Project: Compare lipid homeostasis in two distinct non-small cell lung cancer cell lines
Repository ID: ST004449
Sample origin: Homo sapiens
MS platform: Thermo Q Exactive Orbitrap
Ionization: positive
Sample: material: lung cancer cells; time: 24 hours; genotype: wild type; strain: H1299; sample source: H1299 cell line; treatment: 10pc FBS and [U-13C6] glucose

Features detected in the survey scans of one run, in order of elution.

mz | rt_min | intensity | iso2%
1170.827 | 14.68 | 3.8e5 | -
1168.912 | 14.68 | 3.8e5 | 66
1162.892 | 14.68 | 3.7e5 | -
766.657 | 14.69 | 7.4e5 | -
802.727 | 14.69 | 6.2e5 | 97
800.721 | 14.69 | 5.6e5 | -
784.715 | 14.69 | 3.2e5 | -
835.690 | 14.70 | 2.2e6 | -
841.710 | 14.70 | 2.1e6 | 45
790.688 | 14.70 | 2.0e6 | -
831.677 | 14.70 | 1.7e6 | 78
792.695 | 14.70 | 1.5e6 | -
794.701 | 14.70 | 1.1e6 | 54
794.606 | 14.70 | 9.6e5 | -
806.741 | 14.70 | 5.0e5 | -
799.718 | 14.70 | 4.2e5 | -
601.520 | 14.70 | 3.8e5 | -
1162.343 | 14.70 | 3.0e5 | -
756.591 | 14.71 | 9.2e5 | -
881.677 | 14.71 | 6.9e5 | -
886.694 | 14.71 | 3.8e5 | -
761.608 | 14.71 | 3.7e5 | -
604.529 | 14.71 | 3.6e5 | -
1160.344 | 14.71 | 3.1e5 | -
787.683 | 14.72 | 1.2e6 | -
759.601 | 14.72 | 4.0e5 | -
1162.821 | 14.72 | 3.2e5 | -
804.591 | 14.73 | 2.9e6 | -
828.649 | 14.73 | 2.1e6 | -
798.602 | 14.73 | 1.7e6 | 21
791.694 | 14.73 | 1.7e6 | -
793.700 | 14.73 | 1.1e6 | -
698.255 | 14.73 | 1.0e6 | 36
1368.385 | 14.73 | 5.5e5 | -
797.713 | 14.73 | 4.3e5 | -
1161.344 | 14.73 | 4.1e5 | -
732.592 | 14.73 | 3.7e5 | -
889.704 | 14.73 | 3.2e5 | -
846.803 | 14.73 | 3.1e5 | -
802.705 | 14.74 | 2.8e6 | 69
